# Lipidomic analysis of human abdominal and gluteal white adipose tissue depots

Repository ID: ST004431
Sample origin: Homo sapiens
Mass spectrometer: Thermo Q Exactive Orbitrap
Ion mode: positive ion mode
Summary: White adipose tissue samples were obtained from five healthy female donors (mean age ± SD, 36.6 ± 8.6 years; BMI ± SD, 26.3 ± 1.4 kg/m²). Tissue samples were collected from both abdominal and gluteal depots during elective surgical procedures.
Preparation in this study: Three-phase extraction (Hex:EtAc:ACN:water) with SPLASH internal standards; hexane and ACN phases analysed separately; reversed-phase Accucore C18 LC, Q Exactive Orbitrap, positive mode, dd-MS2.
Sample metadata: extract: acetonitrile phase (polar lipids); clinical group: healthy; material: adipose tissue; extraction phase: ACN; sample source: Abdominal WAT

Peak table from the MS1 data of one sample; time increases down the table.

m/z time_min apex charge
267.232 25.49 7.0e4 -
894.810 25.49 6.9e4 -
371.885 25.49 6.7e4 -
489.877 25.49 6.2e4 -
852.731 25.49 5.9e4 -
426.219 25.49 5.9e4 -
542.929 25.49 5.6e4 -
352.984 25.49 5.6e4 -
575.849 25.53 6.4e4 -
687.203 25.53 6.0e4 -
271.154 25.53 5.1e4 -
266.174 25.53 5.1e4 -
415.106 25.53 5.1e4 -
818.782 25.58 9.1e4 -
675.415 25.58 6.1e4 -
597.441 25.58 5.9e4 -
297.206 25.58 4.8e4 -
738.625 25.62 6.4e4 -
282.280 25.62 5.7e4 -
261.222 25.62 5.6e4 -
593.599 25.62 5.0e4 -
369.264 25.66 6.5e4 -
294.241 25.66 5.4e4 -
411.120 25.66 5.2e4 -
688.522 25.71 6.3e4 -
286.908 25.71 5.3e4 -
432.919 25.71 5.3e4 -
302.233 25.71 5.2e4 -
522.386 25.75 6.4e4 -
363.172 25.80 6.5e4 -
514.410 25.80 6.4e4 -
497.832 25.80 6.3e4 -
537.167 25.80 6.1e4 -
464.895 25.80 5.6e4 -
287.242 25.80 5.1e4 -
556.944 25.80 5.1e4 -
328.257 25.84 6.9e4 -
855.742 25.84 5.6e4 -
337.274 25.84 5.3e4 -
532.386 25.88 6.2e4 -
275.201 25.88 5.8e4 -
566.571 25.93 6.2e4 -
252.204 25.93 6.0e4 -
627.237 25.93 5.5e4 -
272.222 25.93 5.4e4 -
672.778 25.93 5.4e4 -
761.221 25.93 5.3e4 -
420.969 25.97 6.3e4 -
450.358 25.97 5.8e4 -
708.513 25.97 5.5e4 -
845.801 26.02 7.2e4 -
846.485 26.02 6.8e4 -
585.477 26.02 5.9e4 -
797.743 26.02 5.9e4 -
640.588 26.02 5.8e4 -
351.253 26.02 5.2e4 -
486.379 26.06 6.6e4 -
432.919 26.06 5.0e4 -
684.578 26.15 5.8e4 -
627.540 26.19 6.5e4 -
294.241 26.19 6.1e4 -
522.386 26.19 5.7e4 -
821.744 26.19 5.3e4 -
270.316 26.24 5.2e4 -
352.984 26.28 5.1e4 -
362.291 26.33 5.9e4 -
460.293 26.33 5.7e4 -
701.255 26.37 6.8e4 -
774.274 26.37 6.3e4 -
633.807 26.37 5.9e4 -
341.269 26.37 5.8e4 -
427.246 26.37 5.4e4 -
740.641 26.37 5.0e4 -
426.219 26.41 6.1e4 -
271.116 26.41 5.3e4 -
402.358 26.41 5.0e4 -
422.327 26.46 1.5e5 -
845.801 26.46 6.3e4 -
329.361 26.46 4.7e4 -
627.237 26.50 6.4e4 -
356.389 26.55 6.3e4 -
333.335 26.55 5.7e4 -
863.754 26.59 6.9e4 -
464.375 26.59 6.5e4 -
420.969 26.59 6.1e4 -
310.239 26.59 5.8e4 -
336.311 26.64 1.2e5 -
286.908 26.64 6.2e4 -
413.239 26.64 5.3e4 -
353.231 26.64 5.0e4 -
305.173 26.68 5.4e4 -
301.901 26.77 9.8e4 -
362.291 26.77 5.7e4 -
287.242 26.77 5.5e4 -
558.437 26.81 7.2e4 -
272.223 26.81 5.7e4 -
427.246 26.81 5.6e4 -
476.331 26.81 5.4e4 -
459.303 26.90 1.0e5 -
359.859 26.90 9.4e4 -
450.359 26.90 8.4e4 -
904.833 26.90 5.6e4 -
532.386 26.94 6.1e4 -
613.184 26.94 5.9e4 -
460.293 26.94 5.6e4 -
761.221 26.94 5.5e4 -
593.599 26.99 8.1e4 -
281.212 26.99 7.5e4 -
554.463 26.99 7.3e4 -
797.743 26.99 6.5e4 -
383.316 27.08 6.9e4 -
336.239 27.08 6.9e4 -
687.203 27.08 6.7e4 -
461.366 27.08 6.7e4 -
637.306 27.12 1.8e5 -
518.370 27.12 6.8e4 -
601.472 27.12 5.6e4 -
537.168 27.17 7.2e4 -
566.571 27.17 6.3e4 -
738.626 27.17 6.3e4 -
261.222 27.17 5.4e4 -
453.399 27.21 7.6e4 -
329.160 27.21 6.5e4 -
648.464 27.25 9.5e4 -
326.342 27.25 6.9e4 -
303.158 27.25 6.8e4 -
297.206 27.25 6.2e4 -
256.821 27.25 6.1e4 -
298.202 27.25 5.5e4 -
295.191 27.25 5.2e4 -
313.098 27.30 1.3e5 -
675.416 27.30 6.7e4 -
303.290 27.34 7.0e4 -
306.243 27.34 5.2e4 -
257.190 27.39 1.3e5 -
261.149 27.39 6.4e4 -
640.588 27.39 6.3e4 -
419.815 27.39 5.9e4 -
325.293 27.39 5.6e4 -
293.869 27.39 5.1e4 -
486.380 27.43 7.5e4 -
353.231 27.43 6.2e4 -
271.116 27.43 6.0e4 -
274.882 27.47 1.1e5 -
264.853 27.47 6.3e4 -
421.889 27.47 6.3e4 -
341.094 27.47 6.3e4 -
426.219 27.47 5.8e4 -
474.941 27.47 5.7e4 -
401.218 27.52 1.2e5 -
277.129 27.56 1.7e5 -
293.197 27.56 1.4e5 -
415.107 27.56 6.1e4 -
417.818 27.61 7.1e4 -
396.368 27.65 2.2e5 -
497.832 27.65 9.1e4 -
281.843 27.65 6.9e4 -
299.147 27.65 6.3e4 -
362.291 27.65 5.8e4 -
291.872 27.70 8.2e4 -
341.269 27.70 6.4e4 -
618.350 27.74 2.3e5 1
252.051 27.74 1.0e5 -
260.949 27.74 7.9e4 -
904.832 27.74 6.6e4 -
272.223 27.74 6.6e4 -
342.264 27.74 4.8e4 -
372.320 27.78 2.4e5 -
309.228 27.78 2.0e5 -
400.828 27.78 1.7e5 -
356.289 27.78 8.0e4 -
740.640 27.78 7.6e4 -
311.127 27.78 7.2e4 -
391.342 27.78 5.8e4 -
659.515 27.78 5.5e4 -
363.311 27.83 9.0e4 -
846.756 27.83 6.4e4 -
271.154 27.83 5.2e4 -
419.248 27.87 2.9e5 -
628.499 27.87 1.1e5 -
839.753 27.87 9.4e4 -
332.840 27.87 8.3e4 -
392.796 27.87 6.9e4 -
684.613 27.87 6.8e4 -
762.821 27.87 5.8e4 -
752.640 27.92 7.6e4 -
426.219 27.92 6.3e4 -
894.810 27.92 6.3e4 -
329.361 27.92 5.8e4 -
558.437 27.92 5.4e4 -
427.847 27.96 1.5e5 -
420.320 28.01 1.9e5 -
361.856 28.01 6.2e4 -
326.342 28.01 5.9e4 -
674.412 28.05 1.6e5 -
495.835 28.05 1.3e5 -
688.522 28.05 8.6e4 -
334.837 28.05 7.4e4 -
797.743 28.05 6.7e4 -
284.962 28.09 3.4e5 3
